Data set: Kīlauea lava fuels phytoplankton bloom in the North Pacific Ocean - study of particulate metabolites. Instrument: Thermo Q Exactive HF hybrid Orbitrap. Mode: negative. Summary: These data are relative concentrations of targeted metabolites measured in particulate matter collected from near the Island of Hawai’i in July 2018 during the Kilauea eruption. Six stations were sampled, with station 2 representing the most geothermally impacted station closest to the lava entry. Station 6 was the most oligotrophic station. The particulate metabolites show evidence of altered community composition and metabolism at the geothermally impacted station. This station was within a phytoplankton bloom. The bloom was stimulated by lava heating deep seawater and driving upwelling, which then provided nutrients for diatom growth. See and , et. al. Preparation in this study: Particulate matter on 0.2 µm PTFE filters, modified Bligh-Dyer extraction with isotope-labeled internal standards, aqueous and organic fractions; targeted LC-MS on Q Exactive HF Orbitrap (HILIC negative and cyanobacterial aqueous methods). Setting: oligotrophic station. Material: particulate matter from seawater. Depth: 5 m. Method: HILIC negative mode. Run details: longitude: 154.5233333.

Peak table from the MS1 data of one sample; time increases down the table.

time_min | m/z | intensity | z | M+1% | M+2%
12.00 | 147.0291 | 6.5e4 | - | - | -
12.02 | 60.9571 | 9.3e4 | - | - | -
12.02 | 89.0233 | 7.5e4 | - | - | -
12.02 | 146.0450 | 6.0e4 | - | - | -
12.03 | 61.0103 | 1.0e5 | - | - | -
12.05 | 61.0169 | 1.9e5 | - | - | -
12.05 | 157.0003 | 4.4e4 | - | - | -
12.07 | 60.9672 | 9.8e4 | - | - | -
12.07 | 130.9827 | 6.7e4 | - | - | -
12.07 | 60.9797 | 6.5e4 | - | - | -
12.08 | 74.0236 | 1.7e5 | - | - | -
12.08 | 270.0662 | 7.8e4 | - | - | -
12.10 | 117.0397 | 1.4e5 | - | - | -
12.10 | 214.0484 | 7.1e4 | - | - | -
12.10 | 88.0028 | 3.3e4 | - | - | -
12.11 | 107.0352 | 1.9e5 | - | - | -
12.11 | 132.0557 | 1.0e5 | - | - | -
12.11 | 227.7159 | 9.5e4 | - | - | -
12.13 | 133.9842 | 2.7e5 | - | - | -
12.13 | 117.0910 | 3.9e4 | - | - | -
12.14 | 214.0802 | 2.0e5 | - | - | -
12.16 | 391.0217 | 1.2e5 | - | - | -
12.16 | 222.9299 | 7.1e4 | - | - | -
12.18 | 60.8694 | 2.8e5 | - | - | -
12.18 | 346.0563 | 2.1e5 | - | - | -
12.19 | 139.0314 | 2.0e5 | - | - | -
12.19 | 60.9739 | 1.0e5 | - | - | -
12.19 | 61.0093 | 8.6e4 | - | - | -
12.19 | 207.9531 | 8.3e4 | - | - | -
12.19 | 174.0879 | 6.9e4 | - | - | -
12.19 | 72.9920 | 5.9e4 | - | - | -
12.21 | 60.9667 | 1.3e5 | - | - | -
12.22 | 101.0597 | 1.1e5 | - | - | -
12.22 | 226.9157 | 7.8e4 | - | - | -
12.22 | 175.0612 | 6.7e4 | - | - | -
12.22 | 138.0188 | 5.6e4 | - | - | -
12.22 | 122.0333 | 4.9e4 | - | - | -
12.24 | 131.0816 | 8.4e4 | - | - | -
12.24 | 350.0446 | 7.9e4 | - | - | -
12.24 | 92.0243 | 7.2e4 | - | - | -
